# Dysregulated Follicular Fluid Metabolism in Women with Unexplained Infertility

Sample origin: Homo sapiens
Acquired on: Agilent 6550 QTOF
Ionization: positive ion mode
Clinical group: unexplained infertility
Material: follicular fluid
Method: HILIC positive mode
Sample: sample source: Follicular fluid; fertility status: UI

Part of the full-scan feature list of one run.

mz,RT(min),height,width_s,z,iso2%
182.0426,15.36,2.3e3,35,-,-
182.0888,15.36,2.0e3,26,-,-
460.1038,15.36,1.4e3,21,-,-
157.0783,15.36,1.3e3,68,-,-
219.0455,15.36,1.1e3,28,-,-
261.0563,15.36,1.0e3,70,-,-
226.0790,15.42,4.4e3,21,-,-
200.0537,15.42,2.5e3,38,-,-
273.1043,15.42,2.4e3,80,-,-
267.1329,15.42,1.9e3,63,-,-
192.0736,15.42,1.9e3,128,-,-
180.0745,15.42,1.8e3,39,-,-
201.1207,15.42,1.3e3,96,-,-
114.0634,15.42,1.3e3,84,-,-
104.0692,15.42,1.2e3,80,-,-
124.0378,15.51,3.0e3,409,-,-
144.9800,15.51,2.6e3,113,-,-
339.1914,15.51,2.3e3,49,-,-
117.0722,15.51,1.0e3,50,-,-
278.0847,15.57,7.5e3,45,1,-
296.0959,15.57,3.1e3,45,-,-
360.8687,15.57,2.8e3,111,-,-
288.1179,15.57,1.9e3,18,-,-
256.0910,15.57,1.7e3,18,-,-
312.1624,15.57,1.6e3,63,-,-
229.0968,15.57,1.5e3,131,-,-
145.0966,15.57,1.0e3,43,-,-
300.1058,15.66,5.9e3,27,-,-
119.0880,15.66,5.6e3,384,-,-
285.1288,15.66,3.6e3,401,-,-
260.0730,15.66,2.8e3,36,-,-
157.0949,15.66,2.2e3,425,-,-
572.7936,15.66,1.5e3,83,-,-
436.8624,15.66,1.5e3,88,-,-
100.0383,15.66,1.2e3,74,-,-
495.2898,15.66,1.1e3,45,-,-
179.0523,15.66,1.1e3,45,-,-
301.1152,15.66,1.1e3,27,-,-
389.1807,15.66,1.0e3,54,-,-
418.0753,15.72,3.0e3,105,-,-
256.8871,15.72,2.2e3,91,-,-
714.7308,15.72,1.7e3,147,-,-
173.1268,15.72,1.6e3,176,-,-
136.0113,15.72,1.6e3,84,-,-
220.0796,15.72,1.6e3,84,-,-
169.0949,15.72,1.3e3,96,-,-
293.1850,15.72,1.2e3,57,-,-
319.1641,15.72,1.2e3,94,-,-
225.1313,15.72,1.1e3,91,-,-
142.1210,15.81,2.7e3,376,-,-
292.9468,15.81,2.4e3,88,-,-
142.0847,15.81,1.7e3,27,-,-
339.1562,15.81,1.6e3,62,-,-
692.7483,15.81,1.2e3,66,-,-
108.0793,15.81,1.2e3,45,-,-
438.2679,15.81,1.2e3,27,-,-
287.1317,15.81,1.1e3,91,-,-
314.9281,15.81,1.1e3,51,-,-
509.3052,15.81,1.1e3,51,-,-
424.8180,15.81,1.1e3,45,-,-
367.1369,15.87,2.7e3,95,-,-
182.0808,15.87,2.4e3,33,-,-
736.7162,15.87,2.0e3,175,-,-
313.1405,15.87,1.8e3,108,-,-
638.7420,15.87,1.3e3,76,-,-
137.0674,15.87,1.2e3,63,-,-
202.1153,15.87,1.1e3,41,-,-
492.2764,15.87,9.4e2,31,-,-
100.0800,15.96,2.5e3,205,-,-
339.1849,15.96,2.2e3,50,-,-
136.0726,15.96,2.0e3,91,-,-
427.2169,15.96,1.4e3,107,-,-
276.9696,15.96,1.3e3,66,-,-
335.1086,15.96,1.2e3,67,-,-
127.0486,15.96,1.1e3,41,-,-
141.0352,15.96,1.1e3,45,-,-
551.3137,15.96,1.0e3,31,-,-
291.1295,16.02,5.9e3,88,1,-
381.1842,16.02,3.4e3,90,-,-
188.0684,16.02,1.9e3,72,-,-
348.1910,16.02,1.8e3,286,-,-
127.0715,16.02,1.7e3,168,-,-
269.1537,16.02,1.3e3,72,-,-
162.0622,16.02,1.2e3,27,-,-
458.8437,16.11,3.1e3,121,-,-
136.0598,16.11,3.0e3,150,-,-
116.0326,16.11,2.7e3,36,-,-
230.0999,16.11,2.6e3,54,-,-
339.0657,16.11,1.8e3,31,-,-
173.0761,16.11,1.6e3,57,-,-
331.0911,16.11,1.2e3,32,-,-
378.2017,16.11,1.2e3,80,-,-
213.0661,16.11,1.1e3,83,-,-
146.0800,16.11,1.1e3,27,-,-
570.9034,16.11,9.5e2,27,-,-
493.2764,16.11,9.4e2,22,-,-
312.1965,16.11,9.1e2,27,-,-
382.1969,16.17,3.1e3,288,1,-
440.2371,16.17,2.7e3,80,-,-
380.8545,16.17,1.7e3,160,-,-
231.0778,16.17,1.5e3,36,-,-
316.9043,16.17,1.5e3,71,-,-
155.1160,16.17,1.4e3,144,-,-
157.1365,16.17,1.2e3,144,-,-
624.3331,16.17,1.2e3,50,-,-
407.1923,16.26,7.0e3,422,-,-
245.1244,16.26,6.1e3,52,-,-
303.1349,16.26,1.5e3,157,-,-
410.2385,16.26,1.3e3,54,-,-
396.9266,16.26,1.2e3,139,-,-
463.2381,16.26,1.1e3,88,-,-
286.1293,16.32,5.2e3,373,-,-
318.1276,16.32,3.8e3,128,-,-
318.1431,16.32,2.9e3,159,-,-
290.0697,16.32,1.7e3,179,-,-
361.1548,16.32,1.6e3,194,-,-
253.0125,16.32,1.6e3,88,-,-
143.0631,16.32,1.4e3,27,-,-
155.0459,16.32,1.3e3,27,-,-
549.2992,16.32,1.2e3,45,-,-
244.1152,16.32,1.1e3,31,-,-
288.1195,16.32,1.1e3,18,-,-
410.2132,16.41,2.5e3,100,-,-
216.0847,16.41,2.0e3,40,-,-
110.0347,16.41,1.9e3,210,-,-
468.9569,16.41,1.4e3,57,-,-
217.0480,16.47,7.6e3,153,-,-
138.1260,16.47,3.5e3,364,-,-
205.0700,16.47,3.1e3,248,-,-
301.1375,16.47,3.0e3,88,-,-
614.4786,16.47,2.9e3,14,-,-
590.4202,16.47,2.1e3,23,-,-
634.4466,16.47,2.0e3,38,-,-
402.8361,16.47,1.8e3,168,-,-
290.2661,16.47,1.6e3,80,-,-
302.3021,16.55,5.9e3,37,-,-
427.0911,16.55,4.9e3,34,-,-
436.1867,16.55,4.6e3,16,-,-
330.3332,16.55,4.1e3,28,-,-
579.4207,16.61,7.0e3,16,-,-
369.3805,16.61,6.8e3,29,-,-
393.2927,16.61,6.7e3,20,-,-
452.8444,16.61,4.8e3,16,-,-
449.0729,16.61,4.8e3,32,-,-
179.0828,16.61,4.8e3,32,-,-
332.3281,16.61,3.8e3,36,-,-
358.3638,16.61,3.1e3,32,-,-
372.3431,16.61,3.1e3,25,-,-
178.0744,16.61,2.6e3,34,-,-
408.1970,16.61,2.0e3,405,-,-
150.0280,16.61,1.6e3,100,-,-
275.1614,16.67,8.2e3,16,-,-
460.3287,16.67,7.8e3,16,-,-
471.0549,16.67,2.9e3,29,-,-
406.2155,16.67,2.4e3,418,-,-
312.3593,16.67,2.4e3,28,-,-
600.7895,16.67,2.4e3,187,-,-
305.2994,16.67,2.0e3,49,-,-
258.2764,16.67,1.6e3,25,-,-
244.8938,16.74,4.6e3,45,-,-
340.3904,16.74,3.6e3,40,-,-
576.9209,16.74,2.9e3,49,-,-
456.9625,16.74,2.6e3,120,-,-
337.0059,16.74,2.1e3,186,-,-
518.7873,16.74,1.9e3,132,-,-
493.0361,16.74,1.8e3,24,-,-
310.9735,16.74,1.7e3,68,-,-
337.2115,16.74,1.7e3,389,-,-
483.2607,16.74,1.6e3,348,-,-
355.2801,16.81,6.6e3,12,-,-
502.8180,16.81,5.7e3,81,-,-
622.7769,16.81,5.0e3,45,-,-
547.3989,16.81,4.6e3,17,-,-
462.2336,16.81,3.9e3,406,-,-
662.4932,16.81,3.3e3,16,-,-
742.7338,16.81,2.6e3,45,-,-
381.2122,16.81,2.5e3,101,-,-
171.1109,16.81,2.4e3,580,-,-
325.1749,16.81,2.2e3,71,-,-
478.2629,16.81,2.1e3,45,-,-
359.2277,16.81,1.8e3,20,-,-
415.1401,16.89,6.8e3,72,-,-
440.2481,16.89,6.2e3,37,1,-
255.1356,16.89,5.5e3,180,-,-
340.1872,16.89,5.4e3,397,1,-
355.0157,16.89,4.7e3,65,-,-
358.2252,16.89,4.4e3,41,-,-
450.2349,16.89,3.4e3,288,-,-
524.8008,16.89,3.4e3,40,2,-
696.8793,16.89,2.6e3,42,-,-
335.1781,16.89,2.5e3,282,-,-
509.4991,16.89,2.0e3,16,-,-
412.2245,16.89,1.9e3,390,-,-
453.2482,16.89,1.7e3,33,-,-
462.2676,16.89,1.7e3,284,-,-
521.2715,16.89,1.5e3,42,-,-
369.2123,16.95,8.2e3,33,-,-
395.2283,16.95,7.6e3,101,-,-
324.1899,16.95,6.8e3,45,-,-
515.4075,16.95,5.2e3,16,-,-
